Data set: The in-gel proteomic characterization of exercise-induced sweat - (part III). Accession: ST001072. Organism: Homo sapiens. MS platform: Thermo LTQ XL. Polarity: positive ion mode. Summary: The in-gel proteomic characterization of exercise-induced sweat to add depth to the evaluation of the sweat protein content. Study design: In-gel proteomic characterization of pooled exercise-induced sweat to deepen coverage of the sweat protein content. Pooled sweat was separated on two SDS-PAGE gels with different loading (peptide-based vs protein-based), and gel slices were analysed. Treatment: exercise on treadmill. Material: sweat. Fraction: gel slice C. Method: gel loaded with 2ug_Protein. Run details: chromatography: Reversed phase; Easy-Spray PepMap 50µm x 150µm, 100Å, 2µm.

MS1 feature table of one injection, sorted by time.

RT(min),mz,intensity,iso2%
45.30,1143.845,1.4e4,-
45.44,1157.554,5.9e4,-
45.44,785.396,2.8e4,-
45.44,925.815,2.3e4,-
45.44,899.261,1.3e4,-
45.44,904.437,1.0e4,-
45.58,839.403,6.2e4,-
45.58,850.745,6.0e4,-
45.58,928.651,5.2e4,-
45.58,1140.583,4.6e4,26
45.58,1067.353,3.3e4,-
45.58,1111.084,3.2e4,-
45.58,1113.981,3.1e4,-
45.58,1269.109,2.6e4,-
45.58,1352.735,2.0e4,-
45.58,1067.152,1.9e4,-
45.58,836.101,1.5e4,-
45.58,1004.040,1.1e4,-
45.58,903.769,9.9e3,-
45.58,908.267,7.8e3,-
45.58,899.485,6.2e3,-
45.71,855.410,4.7e4,-
45.71,856.078,3.6e4,-
45.71,889.096,3.1e4,-
45.71,1067.552,3.0e4,-
45.71,1067.752,2.6e4,-
45.71,1114.181,2.2e4,-
45.71,925.982,1.8e4,-
45.85,921.957,6.5e4,-
45.85,1287.577,5.6e4,-
45.85,854.744,4.6e4,-
45.85,882.764,4.2e4,-
45.85,779.712,2.2e4,-
45.85,1229.614,1.9e4,-
45.85,899.436,1.6e4,-
45.85,904.764,9.4e3,-
45.85,969.143,7.8e3,-
45.98,896.741,3.3e4,-
45.98,894.975,2.6e4,-
46.11,928.818,2.0e4,-
46.11,1355.107,6.9e3,-
46.11,904.460,6.0e3,-
46.25,899.759,2.9e4,-
46.25,1044.544,1.3e4,-
46.40,1064.155,7.2e4,-
46.40,1064.756,4.9e4,-
46.40,1063.955,4.3e4,-
46.40,637.547,6.5e3,-
46.54,1295.311,4.5e4,-
46.54,1295.647,2.3e4,-
46.54,839.869,5.9e3,-
46.54,673.084,5.6e3,-
46.68,852.067,3.1e4,-
46.68,852.733,1.4e4,-
46.68,851.731,1.2e4,-
46.68,677.086,8.4e3,-
46.68,795.414,5.9e3,-
46.81,1140.583,6.9e4,-
46.81,1253.666,6.1e4,23
46.81,1438.389,3.2e4,-
46.81,834.402,3.0e4,-
46.81,1026.539,2.9e4,-
46.81,785.396,2.9e4,-
46.81,835.771,2.9e4,-
46.81,1067.418,2.7e4,-
46.81,847.403,2.6e4,-
46.81,1271.101,2.2e4,-
46.81,1352.734,2.1e4,-
46.81,1438.639,2.1e4,-
46.81,1438.888,1.9e4,-
46.81,899.485,1.4e4,-
46.81,1115.579,7.8e3,-
46.81,1030.530,6.6e3,-
46.94,366.139,7.0e3,-
46.94,1050.550,6.3e3,-
46.94,1037.741,5.3e3,-
47.22,890.739,1.9e4,-
47.22,890.098,1.2e4,-
47.22,1065.154,1.1e4,-
47.22,881.914,4.7e3,-
47.63,538.261,5.0e4,-
47.63,815.411,4.3e4,-
47.63,1018.548,1.8e4,-
47.63,855.082,1.1e4,-
47.63,869.959,8.5e3,-
47.63,447.293,7.9e3,-
47.63,489.054,7.6e3,-
47.63,418.994,5.4e3,-
47.63,1009.044,5.0e3,-
47.63,1039.397,4.2e3,-
47.63,859.417,3.9e3,-
47.75,782.366,5.7e3,-
47.75,902.664,4.1e3,-
47.89,828.755,5.9e4,-
47.89,1242.128,3.7e4,-
47.89,829.087,1.4e4,-
47.89,1041.743,1.2e4,-
47.89,889.765,7.5e3,-
47.89,637.297,5.4e3,-
48.02,1141.090,1.2e4,-
48.02,1067.549,9.9e3,-
48.02,795.273,7.1e3,-
48.02,1111.578,5.3e3,-
48.02,1142.590,5.2e3,-
48.16,1156.052,2.0e4,-
48.16,1109.976,1.0e4,-
48.31,766.065,7.8e3,-
48.31,889.427,6.0e3,-
48.31,1114.181,5.5e3,-
48.31,836.431,4.6e3,-
48.45,1392.116,2.7e4,-
48.45,1392.370,1.5e4,-
48.45,955.950,6.2e3,-
48.45,1111.329,5.1e3,-
48.45,966.014,3.0e3,-
48.59,837.065,2.2e4,-
48.59,849.418,9.2e3,-
48.59,852.403,6.9e3,-
48.73,1427.378,4.5e4,-
48.73,1142.905,2.9e4,-
48.73,1143.103,2.4e4,-
48.73,1432.134,1.9e4,-
48.73,1438.383,1.7e4,-
48.73,366.139,1.5e4,-
48.73,1433.378,1.3e4,-
48.73,1431.885,1.1e4,-
48.73,1153.583,5.9e3,-
48.73,925.982,5.0e3,-
48.73,1027.542,4.6e3,-
48.86,1368.840,1.2e4,-
48.86,1438.630,1.2e4,-
48.86,1369.339,9.2e3,-
48.86,894.474,4.5e3,-
49.00,842.729,2.3e4,-
49.00,1264.092,2.2e4,-
49.00,1112.376,4.3e3,-
49.15,898.475,4.8e3,-
49.28,519.138,6.5e3,-
49.42,1387.365,4.8e4,-
49.42,1387.114,3.7e4,-
49.42,1387.866,3.2e4,-
49.42,1849.820,1.3e4,-
49.42,1048.152,5.2e3,-
49.42,780.047,4.1e3,-
49.42,1047.354,3.7e3,-
49.56,848.394,6.7e3,-
49.56,1271.593,5.3e3,-
49.56,852.399,3.8e3,-
49.69,657.234,4.4e4,-
49.69,1423.379,3.9e4,-
49.69,1429.375,2.1e4,-
49.69,1433.881,1.8e4,-
49.69,1460.395,1.0e4,-
49.83,1364.839,1.2e4,-
49.83,828.755,5.1e3,-
50.10,843.393,3.3e3,-
50.24,417.032,3.8e3,-
50.37,829.883,4.5e4,-
50.37,1200.596,2.1e4,-
50.37,1201.098,1.1e4,-
50.37,417.154,2.4e3,-
50.51,1223.158,3.9e4,-
50.51,1223.660,2.7e4,-
50.51,1256.093,5.1e3,-
50.79,1116.179,3.1e3,-
50.79,637.548,2.9e3,-
50.79,482.778,2.1e3,-
50.92,446.119,7.2e3,-
50.92,387.144,3.0e3,-
51.16,358.065,2.8e3,-
51.27,1135.337,2.1e3,-
51.27,385.128,1.8e3,-
51.39,563.073,2.2e3,-
51.59,1139.500,3.1e3,-
51.71,372.100,5.1e3,-
51.71,930.653,3.1e3,-
51.71,1048.003,2.9e3,-
51.71,683.040,2.5e3,-
51.79,867.436,2.1e3,-
51.85,1036.978,2.8e3,-
51.96,515.199,8.4e3,-
51.96,372.318,3.2e3,-
52.07,964.462,3.4e3,-
52.07,964.263,2.2e3,-
52.18,417.154,1.9e3,-
52.31,928.320,3.7e3,-
52.44,505.334,7.3e4,-
52.44,483.352,1.6e4,-
52.57,375.107,2.2e3,-
52.57,563.073,2.1e3,-
52.63,447.116,5.1e3,-
52.71,514.215,5.9e3,-
52.71,1146.566,2.6e3,-
52.71,1048.461,2.0e3,-
52.79,1817.554,7.1e3,-
52.79,500.378,4.8e3,-
52.79,637.297,2.9e3,-
52.79,353.229,2.1e3,-
52.97,928.151,9.0e3,-
53.05,357.066,1.3e4,-
53.05,930.316,7.2e3,-
53.05,634.338,4.2e3,-
53.05,385.128,1.8e3,-
53.13,682.702,3.3e3,-
53.13,964.548,2.9e3,-
53.13,579.122,2.7e3,-
53.13,413.265,1.5e3,-
53.24,1638.737,2.3e4,-
53.24,1638.488,1.0e4,-
53.24,366.139,2.5e3,-
53.24,447.099,2.3e3,-
53.43,1113.181,4.4e3,-
53.52,754.012,3.5e3,-
53.63,1616.461,5.3e3,-
53.63,909.799,3.9e3,-
53.63,503.318,2.4e3,-
53.63,973.428,2.1e3,-
53.74,415.138,2.1e3,-
53.74,352.238,2.0e3,-
53.74,382.044,1.5e3,-
53.84,928.318,4.7e3,-
53.84,387.143,2.2e3,-
53.88,416.035,7.1e3,-
53.88,930.651,6.2e3,-
53.88,1037.205,3.4e3,-
53.88,1166.723,3.2e3,-
53.94,1352.110,4.2e3,-
53.97,475.003,2.5e3,-
53.99,428.890,3.4e3,-
53.99,1196.844,1.7e3,-
54.04,417.033,4.3e3,-
54.04,1195.598,3.1e3,-
54.04,831.767,2.2e3,-
54.06,1195.848,5.6e3,-
54.06,1112.980,4.0e3,-
54.12,1639.237,3.5e3,-
54.21,1141.055,2.3e4,-
54.21,1140.803,1.5e4,-
54.21,1141.556,1.5e4,-
54.21,964.262,4.4e3,-
54.21,964.460,3.5e3,-
54.29,974.783,3.2e3,-
54.29,820.394,3.1e3,-
54.29,579.120,2.1e3,-
54.29,637.046,2.0e3,-
54.35,1137.003,4.0e3,-
54.35,400.984,3.0e3,-
54.35,387.144,2.4e3,-
54.39,1004.515,5.0e3,-
54.40,506.104,1.5e3,-
54.47,456.139,5.5e3,-
54.47,446.145,4.5e3,-
54.53,609.386,9.9e3,-
54.53,397.208,3.6e3,-
54.53,434.159,3.3e3,-
54.53,964.550,2.8e3,-
54.53,883.371,2.4e3,-
54.53,490.055,2.2e3,-
54.58,908.668,2.6e3,-
54.64,353.172,8.1e3,-
54.64,383.240,5.4e3,-
54.64,1113.181,3.9e3,-
54.66,1141.023,2.6e3,-
54.72,434.882,2.4e3,-
54.76,813.398,2.9e3,-
54.81,390.204,7.2e3,-
54.81,831.099,3.9e3,-
54.81,1116.177,3.5e3,-
54.89,974.427,3.6e3,-
54.89,593.157,3.2e3,-
55.00,400.984,3.4e3,-
55.00,833.265,2.3e3,-
55.03,1012.566,4.3e3,-
55.10,1137.055,8.3e3,-
55.14,1136.806,8.4e3,-
55.16,1516.074,5.4e3,-
55.16,369.122,4.8e3,-
55.17,352.239,2.1e3,-
55.19,383.240,2.1e3,-
55.20,435.235,4.0e3,-
55.20,395.242,3.8e3,-
55.24,813.400,3.0e3,-
55.27,430.887,6.6e3,-
55.27,930.150,5.1e3,-
55.27,455.224,4.4e3,-
55.27,367.992,3.8e3,-
55.27,657.235,2.2e3,-
55.30,634.338,3.8e3,-
55.30,754.345,2.7e3,-
55.34,456.139,2.2e3,-
55.35,928.150,5.1e3,-
55.35,973.284,2.8e3,-
55.40,432.884,6.3e3,-
55.40,973.357,4.1e3,-
55.40,1049.385,2.3e3,-
55.43,974.928,2.7e3,-
55.43,579.120,2.3e3,-
55.52,634.338,2.2e3,-
55.52,382.045,1.8e3,-
55.54,930.317,4.2e3,-
55.54,975.498,3.3e3,-
55.54,363.049,1.8e3,-
55.55,930.484,4.9e3,-
55.55,376.898,2.8e3,-
55.55,889.230,2.5e3,-
55.55,490.054,2.4e3,-
55.58,475.003,1.7e3,-
55.60,927.818,9.9e3,-
55.60,928.318,4.6e3,-
55.60,520.138,2.9e3,-
55.63,1803.040,4.5e3,-
55.63,833.266,3.8e3,-
55.63,928.151,3.0e3,-
55.73,451.230,2.2e3,-
55.76,373.080,5.5e3,-
55.78,1348.358,3.4e3,-
55.78,927.316,3.3e3,-
55.78,1048.538,3.1e3,-
55.79,359.112,1.6e3,-
55.81,1348.109,5.8e3,-
55.86,1147.065,3.6e3,-
55.86,434.881,1.7e3,-
55.96,435.235,2.8e4,-
55.96,353.247,1.9e4,-
55.96,424.305,1.3e4,-
55.96,429.261,1.1e4,-
55.96,389.268,1.0e4,-
55.96,371.258,8.3e3,-
55.96,395.243,8.0e3,-
55.96,741.194,3.7e3,-
55.96,973.569,2.1e3,-
56.31,657.234,3.3e3,-
56.31,651.144,2.6e3,-
56.57,929.982,4.3e3,-
56.69,361.025,7.9e3,-
56.69,927.985,6.7e3,-
56.69,432.084,1.7e3,-
56.75,558.420,4.2e4,6
56.75,1112.780,3.5e3,-
56.75,930.651,3.3e3,-
56.75,352.238,2.6e3,-
56.75,563.074,2.6e3,-
56.78,927.318,4.8e3,-
56.78,815.212,1.9e3,-
56.84,407.299,3.4e3,-
56.84,350.262,1.9e3,-
56.90,565.382,1.8e4,-
56.90,930.153,4.0e3,-
56.90,585.419,3.9e3,-
56.90,969.430,2.5e3,-
56.93,686.469,2.2e4,-
56.93,431.084,7.8e3,-
56.93,607.402,4.8e3,-
56.93,668.459,4.7e3,-
56.93,1147.565,2.7e3,-
56.93,490.054,2.3e3,-
56.97,483.933,3.3e3,-
56.97,964.262,2.6e3,-
56.99,543.400,5.3e3,-
56.99,381.224,5.3e3,-
56.99,351.261,4.2e3,-
56.99,579.123,1.7e3,-
57.00,393.297,5.6e3,-
57.00,353.248,3.4e3,-
57.00,579.350,3.2e3,-
57.00,566.384,2.4e3,-
57.00,434.881,2.2e3,-
57.00,577.354,2.0e3,-
57.04,373.244,3.2e3,-
57.07,376.899,2.4e3,-
57.18,833.267,1.6e3,-
57.20,578.126,4.0e3,-
57.20,815.213,2.3e3,-
57.22,424.896,2.8e3,-
57.33,507.255,1.3e4,-
57.46,430.913,2.5e3,-
57.51,357.147,5.5e3,-
57.57,928.151,5.2e3,-
57.95,1149.538,6.7e3,-
57.95,883.371,4.4e3,-
57.95,633.670,3.9e3,-
57.95,606.381,2.7e3,-
58.03,561.360,2.8e4,-
58.03,1147.064,7.6e3,-
58.03,849.060,4.9e3,-
58.03,657.234,4.9e3,-
58.03,637.296,4.1e3,-
58.07,812.397,1.9e4,-
58.07,833.266,8.7e3,-
58.07,415.138,8.4e3,-
58.07,927.985,7.0e3,-
58.07,433.149,6.0e3,-
58.07,641.223,4.3e3,-
58.07,849.394,3.4e3,-
58.10,417.154,1.4e4,-
58.10,381.224,1.3e4,-
58.10,387.143,1.1e4,-
58.10,385.128,8.6e3,-
58.10,357.133,6.6e3,-
58.10,375.107,6.6e3,-
